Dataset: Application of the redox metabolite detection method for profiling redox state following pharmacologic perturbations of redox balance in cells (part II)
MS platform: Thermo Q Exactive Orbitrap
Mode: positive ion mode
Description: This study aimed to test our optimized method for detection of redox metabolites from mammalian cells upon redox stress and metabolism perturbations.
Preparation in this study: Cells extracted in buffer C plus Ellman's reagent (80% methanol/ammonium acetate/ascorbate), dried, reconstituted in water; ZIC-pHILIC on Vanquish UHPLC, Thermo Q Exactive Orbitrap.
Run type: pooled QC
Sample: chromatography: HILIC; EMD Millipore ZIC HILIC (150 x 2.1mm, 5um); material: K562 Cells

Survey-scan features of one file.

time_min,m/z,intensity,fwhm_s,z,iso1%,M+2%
12.51,238.898,3.1e4,24,-,-,-
12.51,234.917,2.8e4,11,-,-,-
12.54,115.086,1.0e5,22,-,-,-
12.54,483.991,9.7e4,24,-,-,-
12.54,362.985,6.6e4,55,-,-,-
12.54,146.171,5.8e4,17,-,-,-
12.54,177.061,2.9e4,11,-,-,-
12.54,239.932,2.8e4,9,-,-,-
12.58,212.105,5.8e4,11,-,-,-
12.58,123.117,5.6e4,195,-,-,-
12.58,828.254,4.5e4,9,-,-,-
12.58,488.357,4.3e4,24,-,-,-
12.58,100.039,3.7e4,13,-,-,-
12.58,620.435,3.4e4,15,-,-,-
12.58,214.180,3.0e4,74,-,-,-
12.58,167.034,2.9e4,15,-,-,-
12.58,158.081,2.9e4,9,-,-,-
12.58,445.119,2.6e4,13,-,-,-
12.62,621.192,4.5e4,13,-,-,-
12.62,527.942,4.2e4,22,-,-,-
12.62,265.179,4.0e4,96,-,-,-
12.62,210.196,3.5e4,37,-,-,-
12.62,436.341,3.0e4,15,-,-,-
12.62,185.153,2.8e4,22,-,-,-
12.62,324.216,2.7e4,17,-,-,-
12.65,505.959,1.0e5,24,-,-,-
12.65,709.789,9.1e4,13,-,-,-
12.65,424.101,4.7e4,9,-,-,-
12.65,247.165,4.2e4,15,-,-,-
12.65,170.129,3.6e4,15,-,-,-
12.65,663.451,3.0e4,9,-,-,-
12.69,322.992,1.1e5,55,-,-,-
12.69,277.940,5.9e4,24,-,-,-
12.69,357.249,4.8e4,22,-,-,-
12.69,349.928,4.2e4,26,-,-,-
12.69,117.091,4.0e4,37,-,-,-
12.69,198.112,3.9e4,22,-,-,-
12.69,664.459,3.0e4,33,-,-,-
12.69,189.134,2.8e4,13,-,-,-
12.73,621.442,8.1e4,15,-,-,-
12.73,341.002,6.2e4,55,-,-,-
12.73,89.107,4.4e4,109,-,-,-
12.73,177.148,4.0e4,96,-,-,-
12.73,477.967,4.0e4,11,-,-,-
12.73,263.146,3.6e4,20,-,-,-
12.73,280.162,3.4e4,15,-,-,-
12.73,359.939,3.3e4,13,-,-,-
12.73,89.060,3.2e4,22,-,-,-
12.73,195.138,2.9e4,26,-,-,-
12.73,438.378,2.9e4,17,-,-,-
12.73,148.172,2.9e4,9,-,-,-
12.73,550.217,2.8e4,17,-,-,-
12.73,584.899,2.7e4,11,-,-,-
12.76,483.972,1.7e5,15,-,-,-
12.76,345.049,1.7e5,20,1,24,21
12.76,363.923,1.3e5,24,-,-,-
12.76,283.957,1.3e5,28,-,-,-
12.76,278.974,1.1e5,22,-,-,-
12.76,382.955,1.0e5,22,-,-,-
12.76,482.938,8.5e4,20,-,-,-
12.76,261.120,7.8e4,30,-,-,-
12.76,442.958,7.2e4,15,-,-,-
12.76,562.905,6.4e4,15,-,-,-
12.76,582.272,6.1e4,26,-,-,-
12.76,343.911,6.1e4,26,-,-,-
12.76,181.990,5.9e4,15,-,-,-
12.76,144.102,5.8e4,17,-,-,-
12.76,498.916,5.8e4,15,-,-,-
12.76,663.921,5.8e4,11,-,-,-
12.76,281.007,5.5e4,15,-,-,-
12.76,376.950,5.3e4,13,-,-,-
12.76,284.991,4.6e4,15,-,-,-
12.76,679.897,4.5e4,9,-,-,-
12.76,226.159,4.3e4,65,-,-,-
12.76,401.999,4.1e4,15,-,-,-
12.76,440.267,4.1e4,13,-,-,-
12.76,193.094,4.0e4,15,-,-,-
12.76,455.052,3.9e4,13,-,-,-
12.76,458.922,3.7e4,11,-,-,-
12.76,207.174,3.7e4,20,-,-,-
12.76,142.086,3.6e4,22,-,-,-
12.76,156.138,3.6e4,61,-,-,-
12.76,460.956,3.6e4,11,-,-,-
12.76,135.080,3.4e4,17,-,-,-
12.76,235.080,3.2e4,24,-,-,-
12.76,262.143,3.1e4,9,-,-,-
12.76,236.072,2.9e4,9,-,-,-
12.76,106.086,2.8e4,13,-,-,-
12.76,178.035,2.7e4,9,-,-,-
12.80,709.933,1.3e5,72,-,-,-
12.80,322.033,1.1e5,17,1,23,-
12.80,318.966,1.1e5,26,-,-,-
12.80,296.984,8.4e4,17,-,-,-
12.80,360.972,8.0e4,17,-,-,-
12.80,499.950,7.1e4,15,-,-,-
12.80,316.187,7.1e4,101,-,-,-
12.80,146.172,5.4e4,11,-,-,-
12.80,398.933,4.8e4,20,-,-,-
12.80,237.017,4.4e4,15,-,-,-
12.80,485.968,4.1e4,13,-,-,-
12.80,257.149,4.1e4,11,-,-,-
12.80,295.950,3.2e4,20,-,-,-
12.80,157.122,3.0e4,13,-,-,-
12.80,186.149,2.9e4,13,-,-,-
12.80,476.933,2.8e4,9,-,-,-
12.80,357.906,2.6e4,13,-,-,-
12.83,161.128,1.9e5,20,-,-,-
12.83,301.955,1.4e5,28,-,-,-
12.83,250.050,8.8e4,15,-,-,-
12.83,621.317,8.6e4,46,-,-,-
12.83,367.926,7.3e4,28,-,-,-
12.83,304.986,4.0e4,26,-,-,-
12.83,233.174,2.7e4,11,-,-,-
12.87,621.567,6.9e4,26,-,-,-
12.87,383.904,5.1e4,30,-,-,-
12.87,124.041,4.5e4,11,-,-,-
12.87,210.196,3.4e4,11,-,-,-
12.87,164.920,2.8e4,11,-,-,-
12.91,710.362,7.6e4,35,-,-,-
12.91,400.243,6.6e4,545,-,-,-
12.91,265.946,6.0e4,28,-,-,-
12.91,404.937,4.2e4,28,-,-,-
12.91,384.938,3.2e4,22,-,-,-
12.91,170.129,3.2e4,15,-,-,-
12.94,828.254,5.8e4,28,-,-,-
12.94,280.104,3.3e4,9,-,-,-
12.94,101.060,3.0e4,11,-,-,-
12.94,224.164,2.6e4,15,-,-,-
12.98,710.077,1.1e5,20,-,-,-
12.98,212.105,4.6e4,24,-,-,-
12.98,488.357,4.0e4,13,-,-,-
12.98,100.039,3.9e4,44,-,-,-
12.98,130.086,3.6e4,11,-,-,-
12.98,576.409,3.4e4,57,-,-,-
13.02,405.009,1.4e5,15,-,-,-
13.02,598.067,9.6e4,15,-,-,-
13.02,603.024,8.6e4,13,-,-,-
13.02,621.191,5.8e4,20,2,85,-
13.02,625.006,4.7e4,9,-,-,-
13.02,422.035,3.7e4,13,-,-,-
13.02,253.179,3.0e4,20,-,-,-
13.02,620.434,2.9e4,24,-,-,-
13.02,178.035,2.8e4,13,-,-,-
13.02,102.091,2.7e4,9,-,-,-
13.05,201.972,9.1e4,261,-,-,-
13.05,124.041,5.6e4,9,-,-,-
13.05,220.925,5.4e4,114,-,-,-
13.05,125.096,4.4e4,142,-,-,-
13.05,127.075,3.3e4,17,-,-,-
13.05,164.920,3.1e4,18,-,-,-
13.05,102.055,2.9e4,9,-,-,-
13.09,159.168,4.2e4,68,-,-,-
13.09,215.157,3.0e4,22,-,-,-
13.09,254.174,2.9e4,13,-,-,-
13.09,217.107,2.9e4,11,-,-,-
13.09,238.143,2.8e4,15,-,-,-
13.09,204.226,2.7e4,11,-,-,-
13.09,178.130,2.6e4,17,-,-,-
13.13,218.984,6.8e4,85,-,-,-
13.13,177.957,4.4e4,79,-,-,-
13.13,219.983,2.9e4,31,-,-,-
13.16,146.171,5.4e4,15,-,-,-
13.16,124.041,5.4e4,15,-,-,-
13.16,132.065,3.8e4,83,-,-,-
13.16,257.929,3.5e4,33,-,-,-
13.16,176.923,3.4e4,66,-,-,-
13.16,292.907,3.4e4,31,-,-,-
13.16,182.928,3.2e4,20,-,-,-
13.16,138.055,3.1e4,17,-,-,-
13.16,135.080,3.0e4,22,-,-,-
13.16,207.159,2.9e4,17,-,-,-
13.16,158.913,2.8e4,20,-,-,-
13.20,217.950,6.2e4,70,-,-,-
13.20,197.008,5.2e4,79,-,-,-
13.20,455.080,4.4e4,13,-,-,-
13.20,149.059,4.4e4,366,-,-,-
13.20,219.989,4.2e4,37,-,-,-
13.20,181.122,2.8e4,35,-,-,-
13.20,210.196,2.7e4,11,-,-,-
13.20,274.910,2.7e4,9,-,-,-
13.23,710.219,8.8e4,22,-,-,-
13.23,146.159,7.1e4,22,-,-,-
13.23,409.182,4.3e4,81,-,-,-
13.23,193.158,3.7e4,44,-,-,-
13.23,203.955,3.3e4,20,-,-,-
13.23,280.162,3.1e4,20,-,-,-
13.23,224.164,3.1e4,22,-,-,-
13.23,275.175,3.0e4,22,-,-,-
13.23,200.938,3.0e4,50,-,-,-
13.23,148.172,2.9e4,24,-,-,-
13.23,276.179,2.7e4,35,-,-,-
13.23,332.330,2.6e4,15,-,-,-
13.23,445.119,2.6e4,9,-,-,-
13.27,710.076,1.0e5,39,-,-,-
13.27,174.992,3.4e4,74,-,-,-
13.27,170.117,3.4e4,50,-,-,-
13.27,272.258,3.3e4,11,-,-,-
13.27,714.890,3.2e4,9,-,-,-
13.27,244.934,3.1e4,42,-,-,-
13.27,188.941,2.8e4,26,-,-,-
13.27,259.962,2.8e4,13,-,-,-
13.31,222.920,9.3e4,68,-,-,-
13.31,239.932,4.4e4,72,-,-,-
13.31,153.050,3.8e4,44,-,-,-
13.31,563.976,3.6e4,18,-,-,-
13.31,225.020,3.3e4,9,-,-,-
13.31,146.081,2.6e4,11,-,-,-
13.34,448.362,6.4e4,46,-,-,-
13.34,212.084,5.9e4,26,-,-,-
13.34,167.106,5.2e4,225,-,-,-
13.34,372.065,4.4e4,35,-,-,-
13.34,142.123,4.1e4,46,-,-,-
13.34,262.143,4.0e4,31,-,-,-
13.34,121.039,3.6e4,13,-,-,-
13.34,260.879,3.6e4,28,-,-,-
13.34,488.357,3.4e4,24,-,-,-
13.34,218.948,3.3e4,22,-,-,-
13.34,221.017,3.0e4,26,-,-,-
13.34,113.060,3.0e4,9,-,-,-
13.34,620.435,2.8e4,11,-,-,-
13.34,159.149,2.6e4,18,-,-,-
13.38,523.997,6.6e4,33,-,-,-
13.38,621.191,6.5e4,13,-,-,-
13.38,244.902,5.7e4,42,-,-,-
13.38,545.965,4.1e4,22,-,-,-
13.38,310.310,3.9e4,127,-,-,-
13.38,207.159,3.7e4,13,-,-,-
13.38,114.955,3.4e4,35,-,-,-
13.38,341.002,2.9e4,15,-,-,-
13.38,158.913,2.7e4,15,-,-,-
13.38,204.226,2.7e4,15,-,-,-
13.42,139.018,7.2e4,324,-,-,-
13.42,260.911,5.8e4,68,-,-,-
13.42,146.171,4.8e4,9,-,-,-
13.42,365.206,4.0e4,85,-,-,-
13.42,130.933,3.5e4,81,-,-,-
13.42,236.112,3.4e4,15,-,-,-
13.42,280.104,3.2e4,33,-,-,-
13.42,183.101,3.1e4,28,-,-,-
13.42,164.920,2.8e4,11,-,-,-
13.45,444.331,3.6e4,9,-,-,-
13.45,215.094,3.4e4,13,-,-,-
13.45,194.154,3.3e4,57,-,-,-
13.45,445.119,3.3e4,24,-,-,-
13.45,205.004,2.9e4,22,-,-,-
13.49,253.179,3.1e4,13,-,-,-
13.49,140.971,3.1e4,35,-,-,-
13.53,290.268,5.1e4,359,-,-,-
13.53,106.086,3.6e4,22,-,-,-
13.53,200.164,3.4e4,63,-,-,-
13.53,113.115,2.9e4,18,-,-,-
13.53,141.138,2.7e4,11,-,-,-
13.56,231.069,6.7e4,20,-,-,-
13.56,124.041,6.4e4,33,-,-,-
13.56,168.147,5.9e4,238,-,-,-
13.56,212.105,5.8e4,11,-,-,-
13.56,355.154,5.5e4,109,-,-,-
13.56,399.249,4.0e4,160,-,-,-
13.56,223.180,3.2e4,18,-,-,-
13.56,113.060,3.2e4,9,-,-,-
13.56,136.076,3.1e4,33,-,-,-
13.56,145.170,3.0e4,11,-,-,-
13.56,464.143,3.0e4,28,-,-,-
13.56,620.434,2.9e4,22,-,-,-
13.56,274.273,2.8e4,18,-,-,-
13.56,827.920,2.7e4,11,-,-,-
13.56,214.180,2.6e4,11,-,-,-
13.56,156.102,2.6e4,9,-,-,-
13.60,169.094,1.6e5,20,-,-,-
13.60,209.074,8.8e4,20,-,-,-
13.60,210.108,6.6e4,20,-,-,-
13.60,250.050,6.0e4,18,-,-,-
13.60,249.067,5.5e4,22,-,-,-
13.60,84.081,5.4e4,18,-,-,-
13.60,149.117,5.2e4,256,-,-,-
13.60,582.271,4.4e4,24,-,-,-
13.60,226.086,4.1e4,15,-,-,-
13.60,225.052,4.1e4,18,-,-,-
13.60,129.102,4.1e4,22,-,-,-
13.60,300.201,3.9e4,70,-,-,-
13.60,157.122,3.7e4,70,-,-,-
13.60,263.146,3.7e4,11,-,-,-
13.60,336.325,3.3e4,11,-,-,-
13.60,289.040,3.3e4,11,-,-,-
13.60,89.060,2.8e4,48,-,-,-
13.60,294.227,2.8e4,18,-,-,-
13.60,102.091,2.7e4,18,-,-,-
13.60,291.023,2.6e4,9,-,-,-
13.64,191.076,1.4e5,20,-,-,-
13.64,148.116,9.4e4,18,-,-,-
13.64,366.040,5.4e4,13,-,-,-
13.64,177.148,3.5e4,37,-,-,-
13.64,664.459,3.2e4,28,-,-,-
13.64,358.200,2.8e4,18,-,-,-
13.64,100.076,2.8e4,13,-,-,-
13.64,158.081,2.8e4,53,-,-,-
13.67,146.159,6.0e4,13,-,-,-
13.67,155.127,5.0e4,15,-,-,-
13.67,304.065,4.5e4,13,-,-,-
13.67,223.063,3.8e4,76,-,-,-
13.67,388.021,2.9e4,11,-,-,-
13.67,109.101,2.8e4,13,-,-,-
13.67,178.035,2.6e4,11,-,-,-
13.71,246.181,1.1e5,20,-,-,-
13.71,384.402,4.7e4,66,-,-,-
13.71,121.039,3.5e4,26,-,-,-
13.71,253.179,3.3e4,24,-,-,-
13.71,170.117,3.3e4,18,-,-,-
13.71,251.135,3.2e4,15,-,-,-
13.71,131.089,3.1e4,15,-,-,-
13.71,311.035,3.1e4,11,-,-,-
13.71,204.087,3.1e4,15,-,-,-
13.71,180.102,3.0e4,9,-,-,-
13.71,532.383,3.0e4,15,-,-,-
13.71,315.038,2.9e4,20,-,-,-
13.71,233.174,2.7e4,24,-,-,-
13.75,212.105,5.0e4,11,-,-,-
13.75,236.112,3.5e4,28,-,-,-
13.75,219.983,3.4e4,22,-,-,-
13.75,197.153,3.4e4,83,-,-,-
13.75,508.002,2.9e4,18,-,-,-
13.78,621.567,5.0e4,20,-,-,-
13.78,280.162,3.4e4,28,-,-,-
13.78,181.122,3.1e4,20,-,-,-
13.78,127.075,3.0e4,42,-,-,-
13.78,215.157,2.9e4,9,-,-,-
13.78,242.999,2.7e4,20,-,-,-
13.82,213.159,3.3e4,18,-,-,-
13.82,244.934,3.1e4,22,-,-,-
13.82,195.088,2.8e4,26,-,-,-
13.86,212.104,4.2e4,13,-,-,-
13.86,212.084,4.2e4,9,-,-,-
13.86,261.945,3.7e4,20,-,-,-
13.86,142.086,3.2e4,44,-,-,-
13.86,260.879,3.1e4,26,-,-,-
13.89,146.171,5.3e4,15,-,-,-
13.89,292.907,4.2e4,28,-,-,-
13.89,100.039,3.8e4,147,-,-,-
13.89,203.955,3.4e4,20,-,-,-
13.89,444.331,3.4e4,11,-,-,-
13.89,576.409,3.4e4,22,-,-,-
13.89,158.913,3.4e4,15,-,-,-
13.89,178.035,3.2e4,9,-,-,-
13.89,123.091,3.1e4,35,-,-,-
13.89,214.180,3.1e4,15,-,-,-
13.89,139.075,3.1e4,28,-,-,-
13.89,215.094,2.9e4,13,-,-,-
13.89,274.909,2.8e4,9,-,-,-
13.89,219.989,2.7e4,18,-,-,-
13.93,247.165,4.8e4,109,-,-,-
13.93,178.122,4.5e4,28,-,-,-
13.93,226.904,4.0e4,70,-,-,-
13.93,238.898,3.9e4,64,-,-,-
13.93,194.154,3.6e4,18,-,-,-
13.93,183.101,3.4e4,24,-,-,-
13.93,758.218,3.3e4,13,-,-,-
13.93,204.226,3.3e4,24,-,-,-
13.93,297.959,3.0e4,22,-,-,-
13.93,140.971,3.0e4,26,-,-,-
13.93,285.182,2.6e4,13,-,-,-
13.93,357.282,2.6e4,11,-,-,-
13.96,257.153,3.8e4,9,-,-,-
13.96,193.133,3.8e4,61,-,-,-
13.96,182.928,3.5e4,35,-,-,-
13.96,188.941,3.2e4,18,-,-,-
13.96,148.172,2.7e4,9,-,-,-
14.00,181.031,5.2e4,68,-,-,-
14.00,663.452,3.6e4,24,-,-,-
14.00,344.227,3.6e4,24,-,-,-
14.00,200.938,3.5e4,9,-,-,-
14.00,138.055,2.8e4,13,-,-,-
14.00,374.902,2.7e4,22,-,-,-
14.00,178.130,2.7e4,31,-,-,-
14.04,119.085,1.2e5,107,-,-,-
14.04,124.041,5.3e4,18,-,-,-
14.04,86.060,5.1e4,99,-,-,-
14.04,532.383,2.7e4,18,-,-,-
14.04,197.017,2.7e4,11,-,-,-
14.04,482.404,2.7e4,9,-,-,-
14.07,177.091,4.7e4,81,-,-,-
14.07,213.159,4.1e4,17,-,-,-
14.07,445.119,3.0e4,13,-,-,-
14.11,172.097,5.0e4,144,-,-,-
14.11,550.216,3.5e4,9,-,-,-
14.11,250.188,3.3e4,44,-,-,-
14.11,136.076,3.3e4,17,-,-,-
14.11,136.931,2.8e4,15,-,-,-
14.15,175.108,1.5e5,15,-,-,-
14.15,179.090,1.2e5,24,-,-,-
14.15,277.072,9.1e4,24,-,-,-
14.15,198.104,8.7e4,20,-,-,-
14.15,399.346,6.4e4,396,-,-,-
14.15,219.070,6.3e4,22,-,-,-
14.15,212.105,6.0e4,22,-,-,-
14.15,253.058,5.8e4,20,-,-,-
14.15,463.146,5.7e4,262,-,-,-
14.15,175.103,5.6e4,15,-,-,-
14.15,219.108,5.6e4,20,-,-,-
14.15,153.127,5.4e4,66,-,-,-
14.15,343.044,4.9e4,20,-,-,-
